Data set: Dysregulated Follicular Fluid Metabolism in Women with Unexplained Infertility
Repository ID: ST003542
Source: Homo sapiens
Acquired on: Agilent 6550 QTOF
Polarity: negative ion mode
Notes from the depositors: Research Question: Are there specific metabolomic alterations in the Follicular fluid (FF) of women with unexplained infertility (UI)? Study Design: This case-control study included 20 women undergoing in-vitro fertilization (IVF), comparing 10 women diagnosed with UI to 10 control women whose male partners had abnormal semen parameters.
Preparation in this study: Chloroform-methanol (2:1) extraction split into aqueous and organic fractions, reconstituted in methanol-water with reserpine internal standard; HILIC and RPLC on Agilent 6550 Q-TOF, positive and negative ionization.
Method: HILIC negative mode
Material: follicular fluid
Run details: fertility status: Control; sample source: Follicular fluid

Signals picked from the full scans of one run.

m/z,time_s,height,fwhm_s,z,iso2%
186.9972,518,4.4e2,15,-,-
385.9368,520,1.1e3,75,-,-
180.9805,520,9.0e2,13,-,-
312.8796,520,2.8e2,20,-,-
611.1437,521,5.7e2,88,-,-
125.0225,521,5.1e2,6,-,-
245.0922,521,3.9e2,26,-,-
217.8095,521,3.7e2,28,-,-
110.9829,522,8.3e2,83,-,-
175.8266,522,6.4e2,85,-,-
220.8469,522,2.5e2,4,-,-
170.9895,523,4.4e2,14,-,-
205.9735,524,4.9e2,29,-,-
288.8770,529,5.9e2,23,-,-
290.8748,531,6.1e2,15,-,-
178.9923,531,3.7e2,20,-,-
193.0554,531,3.1e2,10,-,-
123.0084,532,4.1e2,15,-,-
314.8794,532,2.9e2,20,-,-
218.8065,535,8.5e2,57,-,-
170.9448,535,5.9e2,13,-,-
130.9912,536,6.6e2,31,-,-
219.8069,538,4.5e2,25,-,-
226.9780,540,1.2e3,35,-,-
291.0066,540,4.9e2,24,-,-
265.0295,540,4.6e2,18,-,-
114.9966,543,7.5e2,14,-,-
216.8075,543,5.9e2,47,-,-
643.2434,543,3.3e2,25,-,-
158.9764,544,5.7e2,19,-,-
146.9878,546,4.8e2,18,-,-
300.0365,547,7.1e2,6,-,-
220.8062,547,6.1e2,72,-,-
236.9831,547,5.7e2,19,-,-
234.9908,547,5.2e2,35,-,-
127.0406,547,4.1e2,15,-,-
166.9923,547,4.1e2,50,-,-
312.8816,547,3.7e2,17,-,-
221.1174,548,7.9e2,15,-,-
323.0138,548,6.1e2,9,-,-
232.9875,548,3.4e2,14,-,-
194.0816,548,2.9e2,13,-,-
177.0177,549,8.6e2,18,-,-
355.0868,549,3.8e2,17,-,-
166.9959,551,5.0e2,31,-,-
239.0140,551,3.4e2,13,-,-
344.9997,553,4.7e2,11,-,-
214.8105,553,3.3e2,16,-,-
138.8590,554,7.3e2,235,-,-
230.9892,554,5.8e2,21,-,-
217.8074,554,5.2e2,11,-,-
234.0034,554,4.8e2,22,-,-
182.9869,554,4.5e2,7,-,-
341.0016,554,3.5e2,11,-,-
291.0119,555,9.0e2,6,-,-
177.0203,555,8.5e2,12,-,-
196.9855,555,4.8e2,63,-,-
273.0163,555,4.0e2,10,-,-
142.9924,556,5.5e2,15,-,-
314.8780,556,3.1e2,19,-,-
122.0249,556,2.7e2,6,-,-
130.9918,557,8.8e2,13,-,-
191.0189,557,8.5e2,25,-,-
300.0391,557,8.3e2,13,-,-
417.0730,557,6.2e2,11,-,-
212.9944,557,4.6e2,17,-,-
282.0406,557,3.9e2,15,-,-
245.0937,558,3.2e2,13,-,-
125.0235,559,8.1e2,36,-,-
190.0142,559,8.0e2,69,-,-
224.9963,559,7.8e2,12,-,-
158.9803,559,7.0e2,28,-,-
194.9875,559,6.3e2,30,-,-
228.9904,559,5.5e2,8,-,-
176.0115,559,4.5e2,12,-,-
342.0231,559,2.9e2,9,-,-
147.0288,560,5.1e2,9,-,-
280.9847,560,4.6e2,11,-,-
164.9564,560,4.5e2,17,-,-
264.9919,560,4.5e2,29,-,-
114.0184,560,3.9e2,10,-,-
204.9907,561,1.1e3,8,-,-
220.8072,561,5.7e2,24,-,-
177.0161,562,9.1e2,6,-,-
242.9879,562,7.1e2,28,-,-
146.0242,562,5.3e2,20,-,-
241.0094,562,4.8e2,10,-,-
232.9837,562,4.2e2,8,-,-
291.0118,564,8.9e2,6,-,-
300.9938,564,4.7e2,13,-,-
187.9407,565,8.0e2,24,-,-
231.9298,565,7.0e2,27,-,-
144.9904,565,5.2e2,9,-,-
128.0102,565,5.1e2,7,-,-
196.9856,565,4.6e2,9,-,-
115.9193,565,4.3e2,40,-,-
254.0026,565,4.3e2,30,-,-
190.9973,566,1.1e3,23,-,-
218.9881,566,6.5e2,5,-,-
190.0344,566,5.8e2,40,-,-
